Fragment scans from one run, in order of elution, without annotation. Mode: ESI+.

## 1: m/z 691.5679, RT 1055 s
strong (>10%): m/z 184.062	185.160	186.046	673.756

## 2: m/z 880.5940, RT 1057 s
strong (>10%): m/z 183.999	227.199	309.222	310.333	556.639	820.607	821.554	844.461	845.744	861.765	862.808
weak (<10%): m/z 228.171	697.508	792.830

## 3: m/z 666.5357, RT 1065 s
strong (>10%): m/z 184.074	185.078	186.079

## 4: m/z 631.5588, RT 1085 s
strong (>10%): m/z 145.038	163.119	173.177	267.292	268.308	272.215	289.202	290.244	291.313	345.299	346.311	347.385	557.589	613.607

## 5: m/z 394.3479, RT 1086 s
strong (>10%): m/z 323.350	334.306	376.298
weak (<10%): m/z 220.227	322.248	336.287	348.257	358.322	359.365	377.392

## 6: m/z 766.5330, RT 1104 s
strong (>10%): m/z 146.982	184.074	583.472
weak (<10%): m/z 561.490	625.513

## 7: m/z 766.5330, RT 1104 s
strong (>10%): m/z 184.050	583.529	623.533	624.616	625.544	707.494

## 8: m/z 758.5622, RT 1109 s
strong (>10%): m/z 183.996	185.018	740.671
weak (<10%): m/z 185.999	739.678

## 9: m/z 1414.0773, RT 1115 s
strong (>10%): m/z 706.593	707.586	708.567	720.587	721.584
weak (<10%): m/z 889.546	890.613	1354.097

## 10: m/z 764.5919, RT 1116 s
strong (>10%): m/z 184.074	339.291	623.506
weak (<10%): m/z 104.108	262.254

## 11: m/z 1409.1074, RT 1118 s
strong (>10%): m/z 703.533	705.940	706.572	889.487
weak (<10%): m/z 720.696	887.936

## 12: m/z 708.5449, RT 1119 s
strong (>10%): m/z 184.074	185.078	186.078

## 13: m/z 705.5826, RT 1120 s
strong (>10%): m/z 184.074	185.078	186.079

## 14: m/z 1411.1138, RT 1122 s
strong (>10%): m/z 706.506	707.560	720.623
weak (<10%): m/z 889.675	890.593	891.645

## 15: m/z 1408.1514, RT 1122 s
strong (>10%): m/z 702.951	703.628	704.570	705.561	886.488	887.624	888.698

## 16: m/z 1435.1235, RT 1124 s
strong (>10%): m/z 703.571	732.523	915.505
weak (<10%): m/z 746.567

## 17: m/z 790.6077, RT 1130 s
strong (>10%): m/z 184.025	524.389	649.542

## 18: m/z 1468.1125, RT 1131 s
strong (>10%): m/z 732.686	733.630	734.604	735.584	747.601	748.576
weak (<10%): m/z 732.054	736.561	746.605	749.550	916.693	917.659	1407.888

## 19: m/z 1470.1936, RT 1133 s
strong (>10%): m/z 732.571	733.611	738.589	739.803	915.520	916.624
weak (<10%): m/z 746.685

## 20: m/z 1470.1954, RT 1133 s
strong (>10%): m/z 732.562	737.777	738.690	915.499
weak (<10%): m/z 733.609	734.617	735.633	736.610	746.628

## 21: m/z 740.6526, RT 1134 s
strong (>10%): m/z 184.019	185.026	721.630
weak (<10%): m/z 722.661

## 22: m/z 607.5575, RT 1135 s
strong (>10%): m/z 135.027	151.176	247.145	248.184	249.296	265.225	266.256	267.235	268.323	322.303	323.360	533.588
weak (<10%): m/z 269.266	532.593

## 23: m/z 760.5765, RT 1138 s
strong (>10%): m/z 184.074	185.078	577.565
weak (<10%): m/z 186.078	701.558

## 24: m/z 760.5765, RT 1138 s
strong (>10%): m/z 184.032	185.022	701.532
weak (<10%): m/z 186.009

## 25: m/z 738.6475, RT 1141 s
strong (>10%): m/z 184.041	185.054	721.659
weak (<10%): m/z 720.668

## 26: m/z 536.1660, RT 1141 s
strong (>10%): m/z 149.046	167.056	221.085	223.065	281.052	299.063	344.978	359.030	415.039
weak (<10%): m/z 147.066	239.096	326.967	341.020

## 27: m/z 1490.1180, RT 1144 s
strong (>10%): m/z 732.535	746.600	758.532	772.551
weak (<10%): m/z 915.631	941.488	1430.987

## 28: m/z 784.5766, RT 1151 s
strong (>10%): m/z 184.033	185.065	186.115

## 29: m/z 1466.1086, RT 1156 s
strong (>10%): m/z 732.588	733.577	734.579	746.563	747.577
weak (<10%): m/z 915.675	916.659	1405.832

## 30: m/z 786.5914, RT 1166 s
strong (>10%): m/z 183.997	185.003	186.032

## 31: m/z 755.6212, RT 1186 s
strong (>10%): m/z 184.074	185.078	186.078

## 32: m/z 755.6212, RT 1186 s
strong (>10%): m/z 184.055	185.051	186.063

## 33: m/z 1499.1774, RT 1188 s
strong (>10%): m/z 746.545	752.743	753.629	760.584	767.642
weak (<10%): m/z 929.550	936.648	1440.131

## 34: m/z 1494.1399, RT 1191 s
strong (>10%): m/z 746.596	747.569	748.572	760.662	761.621
weak (<10%): m/z 929.628	930.633	1433.940

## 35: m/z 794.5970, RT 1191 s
strong (>10%): m/z 184.023	185.022	186.076	652.642	653.589
weak (<10%): m/z 651.637	735.504

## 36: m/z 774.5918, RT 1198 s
strong (>10%): m/z 184.033	185.051	186.089

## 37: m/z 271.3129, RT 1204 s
strong (>10%): m/z 70.105	101.077	109.109	113.021	129.029	135.113	148.947	163.080	164.173	173.057	211.146	237.244	240.868	253.275

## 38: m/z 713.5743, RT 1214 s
strong (>10%): m/z 570.548	571.552	572.555

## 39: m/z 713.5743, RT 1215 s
strong (>10%): m/z 570.630	571.688	572.596

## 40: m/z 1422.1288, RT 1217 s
strong (>10%): m/z 569.896	570.590	711.436
weak (<10%): m/z 571.653	709.806	718.747

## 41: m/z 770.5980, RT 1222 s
strong (>10%): m/z 184.017	185.042	186.048
weak (<10%): m/z 629.667	727.501

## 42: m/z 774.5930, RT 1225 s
strong (>10%): m/z 184.023	185.051	385.293	390.310	756.512
weak (<10%): m/z 186.073

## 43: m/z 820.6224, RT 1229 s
strong (>10%): m/z 184.014	679.602	761.544

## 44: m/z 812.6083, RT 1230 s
strong (>10%): m/z 184.055	185.042	186.043

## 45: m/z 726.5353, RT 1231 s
strong (>10%): m/z 361.302	362.311	363.336	364.299	365.281	366.268	707.555	708.543

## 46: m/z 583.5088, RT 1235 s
strong (>10%): m/z 203.122	269.239	279.231	285.193	491.578	509.605	565.424
weak (<10%): m/z 201.049	261.265	267.280	277.267	297.254	547.555	566.313

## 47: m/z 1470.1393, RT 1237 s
strong (>10%): m/z 734.677	735.696	736.625	748.617	749.650
weak (<10%): m/z 917.715	918.669

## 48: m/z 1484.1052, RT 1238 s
strong (>10%): m/z 733.972	734.623	749.612
weak (<10%): m/z 735.562	737.501	748.791	931.687

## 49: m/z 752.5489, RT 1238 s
strong (>10%): m/z 361.265	362.269	363.360	364.270	365.268	366.249	387.304	388.348	389.341	390.321	391.295	392.287	733.605	734.659

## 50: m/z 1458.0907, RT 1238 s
strong (>10%): m/z 478.831	734.520	735.664	1244.030
weak (<10%): m/z 719.630	720.754	783.637	1090.567	1204.873	1311.231	1358.075

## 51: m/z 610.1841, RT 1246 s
strong (>10%): m/z 149.046	221.085	239.096	281.052	285.011	299.063	355.072	400.987	415.039
weak (<10%): m/z 267.000	344.978	418.997

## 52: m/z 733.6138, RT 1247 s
strong (>10%): m/z 184.074	185.078	186.078

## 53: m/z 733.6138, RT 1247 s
strong (>10%): m/z 184.066	185.069	186.128
weak (<10%): m/z 715.624

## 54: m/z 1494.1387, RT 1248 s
strong (>10%): m/z 733.966	734.636	735.601	748.498	760.566	761.605	774.607	944.717
weak (<10%): m/z 732.711	762.630	775.617	943.605	945.704	946.669

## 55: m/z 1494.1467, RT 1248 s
strong (>10%): m/z 731.691	732.666	733.692	734.634	760.623	761.671	762.647	774.641	943.864	944.742	945.678
weak (<10%): m/z 748.730	946.722	1435.266

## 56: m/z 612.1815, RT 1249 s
strong (>10%): m/z 149.045	221.085	223.082	239.096	281.052	285.011	286.011	287.008	299.063	301.060	355.071	356.072	357.069	402.984

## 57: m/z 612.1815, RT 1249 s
strong (>10%): m/z 355.035	356.099	357.060	578.934
weak (<10%): m/z 221.120	281.046	373.168

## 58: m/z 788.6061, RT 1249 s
strong (>10%): m/z 184.029	185.078	186.048

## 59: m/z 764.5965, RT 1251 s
strong (>10%): m/z 184.074	185.078	186.079	187.082

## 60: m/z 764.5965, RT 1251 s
strong (>10%): m/z 184.031	185.048	186.022	187.094

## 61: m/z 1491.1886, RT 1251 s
strong (>10%): m/z 730.813	731.650	732.632	733.616	760.549	761.578	762.548	774.575	775.638	942.519	943.630	944.622	945.649
weak (<10%): m/z 745.686

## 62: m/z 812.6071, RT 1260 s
strong (>10%): m/z 184.009	185.089	186.059

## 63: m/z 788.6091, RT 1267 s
strong (>10%): m/z 184.028	185.032	186.113

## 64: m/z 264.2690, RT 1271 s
strong (>10%): m/z 107.104	113.991	135.097	136.909	140.181	165.156	194.100	204.185	206.103	247.244

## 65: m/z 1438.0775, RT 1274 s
strong (>10%): m/z 577.579	578.594	579.579	718.497	719.518	720.494
weak (<10%): m/z 717.344

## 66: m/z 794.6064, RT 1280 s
strong (>10%): m/z 184.028	554.416	653.580

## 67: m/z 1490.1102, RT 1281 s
strong (>10%): m/z 603.514	604.561	605.567	744.641	745.534	746.518
weak (<10%): m/z 743.604

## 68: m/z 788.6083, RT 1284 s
strong (>10%): m/z 184.026	185.048	186.039
weak (<10%): m/z 770.868

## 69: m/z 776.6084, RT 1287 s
strong (>10%): m/z 184.012	185.026	186.023	390.279
weak (<10%): m/z 364.292	385.343	387.391	392.301	758.792

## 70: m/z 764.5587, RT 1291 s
strong (>10%): m/z 378.277	387.273	746.535
weak (<10%): m/z 404.303

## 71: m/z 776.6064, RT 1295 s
strong (>10%): m/z 184.015	184.995	186.110
weak (<10%): m/z 392.296

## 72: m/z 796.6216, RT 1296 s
strong (>10%): m/z 184.039	613.572	737.512
weak (<10%): m/z 655.625

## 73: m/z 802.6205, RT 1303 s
strong (>10%): m/z 184.072	185.050	186.061	418.299
weak (<10%): m/z 385.319	784.876

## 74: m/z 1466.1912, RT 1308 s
strong (>10%): m/z 720.527	734.592	745.856	746.655	760.727
weak (<10%): m/z 721.615	744.664	903.654	929.656	1407.152

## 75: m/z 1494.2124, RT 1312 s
strong (>10%): m/z 746.613	747.642	748.636	760.695	761.674	930.675
weak (<10%): m/z 929.615	1434.200

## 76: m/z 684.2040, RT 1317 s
strong (>10%): m/z 149.046	221.086	225.044	239.096	281.053	285.011	299.063	341.020	355.072	359.030	400.987	429.091
weak (<10%): m/z 167.056	418.998

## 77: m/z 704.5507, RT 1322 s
strong (>10%): m/z 314.278	339.291	340.294	341.297	365.266
weak (<10%): m/z 95.086	266.285	267.288	313.275	315.281	364.263	366.269

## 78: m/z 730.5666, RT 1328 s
strong (>10%): m/z 339.291	340.294	341.297	391.282
weak (<10%): m/z 390.277	392.284

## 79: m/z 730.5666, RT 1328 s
strong (>10%): m/z 339.294	340.303	341.297	390.284	391.321	392.322	711.698	712.623

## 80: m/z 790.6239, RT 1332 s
strong (>10%): m/z 184.000	184.998	186.003
weak (<10%): m/z 406.275	747.581

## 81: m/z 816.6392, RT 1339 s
strong (>10%): m/z 184.073	185.043	186.048

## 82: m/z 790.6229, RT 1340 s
strong (>10%): m/z 184.042	185.056	186.062

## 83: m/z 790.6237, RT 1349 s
strong (>10%): m/z 184.049	185.028	186.110	406.395

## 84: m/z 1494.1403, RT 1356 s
strong (>10%): m/z 605.554	606.557	607.561
weak (<10%): m/z 184.072	265.253	526.788	545.683	606.643

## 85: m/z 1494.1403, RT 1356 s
strong (>10%): m/z 605.588	606.568	607.641	746.465	747.466	748.524
weak (<10%): m/z 745.334

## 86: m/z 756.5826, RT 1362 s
strong (>10%): m/z 266.285	363.291	364.297	365.261	365.300	391.323	392.326	393.330
weak (<10%): m/z 95.086	109.102	267.290	364.262	366.272	605.515

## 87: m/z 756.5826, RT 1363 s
strong (>10%): m/z 364.275	365.267	366.240	391.342	392.308	393.320	394.309	615.549	738.603
weak (<10%): m/z 266.315	737.698

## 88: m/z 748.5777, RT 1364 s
strong (>10%): m/z 184.032	605.601	606.694	607.598

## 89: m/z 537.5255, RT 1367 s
strong (>10%): m/z 113.127	127.121	141.059	155.143	169.179	225.214	239.287	263.240	281.154	297.218	477.436	481.315	501.506	519.482

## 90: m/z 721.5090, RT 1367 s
strong (>10%): m/z 184.074	185.077	549.315
weak (<10%): m/z 109.101	580.544	605.378	661.440

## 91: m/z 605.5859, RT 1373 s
strong (>10%): m/z 265.211	267.266	299.306	341.375	346.300	369.396	547.332	549.437	570.643	587.570	588.579
weak (<10%): m/z 545.551	569.724	589.191

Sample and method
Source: Homo sapiens
Instrument: LTQ Orbitrap Velos
Study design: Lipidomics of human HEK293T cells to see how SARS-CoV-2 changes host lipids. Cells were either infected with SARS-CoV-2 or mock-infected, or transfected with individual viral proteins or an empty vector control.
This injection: strain: HEK293T-ACE2; time: 24 h; material: cells; treatment: SARS-CoV-2 infection (USA-WA1/2020)
Data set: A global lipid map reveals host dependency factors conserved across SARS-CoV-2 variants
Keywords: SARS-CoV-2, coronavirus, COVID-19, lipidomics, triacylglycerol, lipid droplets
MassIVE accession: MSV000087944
